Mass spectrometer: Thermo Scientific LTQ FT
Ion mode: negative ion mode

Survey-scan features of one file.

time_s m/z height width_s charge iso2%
364 412.146 7.9e4 6 - -
364 401.130 6.7e4 9 - -
365 383.120 2.0e5 8 1 -
366 611.146 2.2e5 10 1 7
366 709.123 8.5e4 8 - -
368 415.110 6.2e4 8 - -
369 209.067 5.3e4 7 - -
371 373.077 5.4e4 7 - -
371 413.058 4.9e4 6 - -
371 351.058 4.8e4 6 - -
374 259.023 4.5e4 16 - -
375 683.167 1.5e5 8 1 -
375 337.078 1.0e5 9 1 -
377 647.169 8.3e4 9 1 -
381 357.060 8.3e4 9 - -
381 761.178 4.7e4 9 1 -
382 645.119 4.2e5 6 1 -
382 741.151 2.3e5 7 1 7
382 965.265 2.2e5 7 1 -
382 501.147 2.1e5 9 1 -
382 663.200 1.9e5 10 1 6
382 323.029 1.9e5 9 1 -
382 419.060 1.8e5 10 1 -
382 545.137 1.6e5 9 1 -
382 694.161 1.6e5 7 1 -
382 681.129 1.1e5 7 1 7
382 372.070 9.0e4 9 - -
382 1003.220 7.9e4 7 1 -
382 967.212 6.3e4 6 - -
382 303.072 6.3e4 10 - -
382 985.292 5.7e4 7 1 -
384 643.173 1.4e6 7 1 7
384 321.083 6.3e5 9 1 -
384 587.147 1.1e5 9 1 -
384 565.153 7.2e4 6 - -
384 665.158 6.3e4 7 1 -
384 1006.233 5.1e4 6 - -
385 684.142 2.6e5 7 1 -
385 362.051 1.5e5 7 1 -
385 205.035 1.2e5 9 - -
385 527.126 1.0e5 7 - -
388 513.110 3.4e5 8 1 -
388 554.079 7.4e4 6 - -
388 288.997 5.1e4 8 - -
388 611.088 4.8e4 9 - -
390 397.063 1.4e5 6 - -
391 498.103 3.8e5 5 - -
391 306.076 6.6e4 7 - -
393 391.032 1.9e5 5 - -
393 666.138 9.2e4 10 - -
393 877.210 5.2e4 5 - -
395 191.019 2.1e6 10 1 2
395 383.046 1.6e6 10 1 3
395 575.073 1.1e5 10 - -
395 959.126 5.3e4 5 - -
401 481.023 7.9e4 13 - -
401 805.057 6.6e4 11 1 11
403 613.031 3.0e5 13 1 8
403 597.056 2.1e5 14 1 6
403 533.136 6.1e4 20 1 -
404 421.003 2.5e5 20 1 8
404 405.029 2.2e5 22 1 3
406 635.012 6.9e4 20 1 -
406 650.987 5.1e4 16 1 11
508 346.056 7.9e4 17 1 1
508 552.100 4.5e4 15 1 4
540 498.103 1.2e5 7 1 -
540 690.130 7.7e4 9 1 -
540 391.032 5.8e4 7 - -
540 515.055 4.8e4 5 - -
542 383.046 1.8e6 9 1 -
542 191.019 1.6e6 9 1 1
542 882.156 6.1e4 7 - -
542 554.077 5.1e4 7 - -
543 666.138 2.0e5 6 1 -
543 474.111 4.9e4 6 - -
547 597.056 2.9e5 10 1 6
547 613.016 5.3e4 9 1 16
547 789.083 4.8e4 9 - -
548 405.029 2.3e5 12 1 3
548 613.033 1.0e5 9 1 8
548 811.066 4.7e4 9 1 -
550 421.003 8.1e4 12 1 6
550 619.038 4.8e4 9 1 -
554 321.083 5.8e4 10 1 -
555 419.045 9.7e4 19 1 2
569 205.035 1.3e5 38 - -
570 433.060 1.3e5 31 1 -
582 331.104 6.8e4 12 1 -
614 629.185 7.3e4 15 1 6
637 433.060 3.5e5 28 1 3
637 411.078 2.7e5 11 1 2
637 639.104 9.4e4 13 1 7
637 449.034 7.9e4 28 1 6
637 655.079 4.7e4 9 1 13
638 661.085 8.5e4 26 1 7
651 205.035 2.1e5 28 1 1
651 655.067 5.4e4 26 1 -
663 677.195 5.5e4 11 1 8
683 380.157 5.7e4 12 1 -
688 357.089 1.2e5 14 1 4
708 345.083 1.2e5 12 1 1
708 299.078 4.9e4 12 1 -
771 293.124 7.0e4 15 1 -
829 529.304 1.5e5 14 1 5
829 523.132 4.5e4 14 1 5
848 629.185 1.2e5 13 1 6
851 757.317 4.6e4 13 1 9
888 317.088 9.4e4 15 1 2
931 443.193 5.0e4 53 1 3
953 371.135 5.9e4 13 1 1
978 471.173 4.8e4 17 1 3
1004 443.193 3.5e5 13 1 3
1004 511.181 5.5e4 13 1 -
1010 341.088 7.4e4 15 1 -
1019 387.130 6.0e4 14 1 3
1021 477.162 8.1e4 16 1 -
1027 515.142 8.6e4 12 1 5
1031 371.099 5.9e4 13 1 -
1031 323.135 5.7e4 15 1 -
1040 902.257 7.0e4 13 1 -
1061 817.207 4.0e5 56 1 -
1061 885.196 6.3e4 56 - -
1089 771.201 3.2e5 57 1 9
1098 343.104 1.7e5 15 1 1
1105 686.179 7.5e4 12 1 6
1109 465.105 6.6e4 15 1 3
1112 595.169 1.1e5 51 1 6
1137 817.206 2.5e6 11 1 12
1137 771.199 1.4e6 11 1 11
1137 885.196 3.3e5 11 1 11
1137 807.179 1.5e5 11 1 30
1137 991.175 1.2e5 11 1 70
1137 839.191 9.2e4 11 1 11
1142 797.312 6.2e4 13 1 11
1147 625.142 1.1e5 11 1 7
1147 671.148 9.1e4 11 1 -
1156 673.177 7.6e4 13 1 -
1156 393.081 7.1e4 17 1 2
1156 545.064 4.6e4 17 1 62
1158 325.093 2.2e5 17 1 1
1158 371.099 2.1e5 17 1 1
1158 651.195 2.0e5 12 1 7
1158 679.190 7.8e4 17 1 7
1168 341.088 1.4e5 14 1 -
1169 595.167 4.5e5 13 1 6
1174 447.152 4.7e4 13 1 -
1176 351.130 1.2e5 15 1 1
1189 872.244 8.3e4 14 1 12
1198 309.119 1.3e5 18 1 2
1198 570.130 5.1e4 12 1 6
1202 641.174 8.5e4 14 1 8
1203 353.088 3.0e5 17 1 1
1203 707.185 8.5e4 12 1 8
1203 421.076 4.5e4 17 1 -
1220 869.201 4.8e4 41 1 14
1221 801.212 2.0e5 39 1 11
1223 554.135 4.6e5 22 1 4
1223 755.206 3.2e5 41 1 9
1223 622.123 8.4e4 18 1 4
1223 433.115 7.1e4 18 1 -
1230 872.244 1.2e5 12 1 11
1235 353.088 3.5e5 14 1 1
1235 707.185 1.0e5 11 1 9
1235 421.076 6.6e4 12 1 -
1241 641.174 1.1e5 12 1 8
1254 554.135 2.6e5 12 1 4
1264 755.205 1.5e6 11 1 9
1264 801.212 1.2e6 11 1 11
1264 869.201 2.6e5 11 1 11
1264 791.185 1.1e5 11 1 30
1264 975.180 9.2e4 11 1 69
1264 755.709 7.6e4 9 1 -
1264 823.196 5.6e4 11 1 10
1264 593.153 4.8e4 11 1 -
1275 609.148 1.9e5 11 1 6
1275 554.135 1.2e5 11 1 -
1279 491.178 5.6e4 16 1 4
1285 759.239 9.2e4 40 1 9
1296 740.200 1.6e5 17 1 7
1305 717.173 5.8e4 20 1 6
1313 431.193 2.3e5 17 1 3
1322 759.238 3.8e5 12 1 10
1330 740.200 3.5e5 27 1 7
1330 762.183 5.4e4 16 1 7
1334 351.130 7.9e4 18 1 -
1334 633.242 5.3e4 14 1 5
1336 495.115 9.1e4 15 1 3
1336 449.110 8.5e4 15 1 3
1354 641.175 9.4e4 47 1 7
1373 611.163 1.7e5 14 1 6
1386 740.200 5.4e5 13 1 9
1386 762.184 8.5e4 13 1 7
1386 491.142 5.5e4 15 1 3
1401 671.186 5.8e4 37 1 8
1403 641.173 5.3e5 13 1 7
1403 709.162 1.1e5 13 1 7
1403 433.115 8.6e4 13 1 3
1405 595.169 4.7e4 18 1 5
1413 739.821 5.4e4 10 2 -
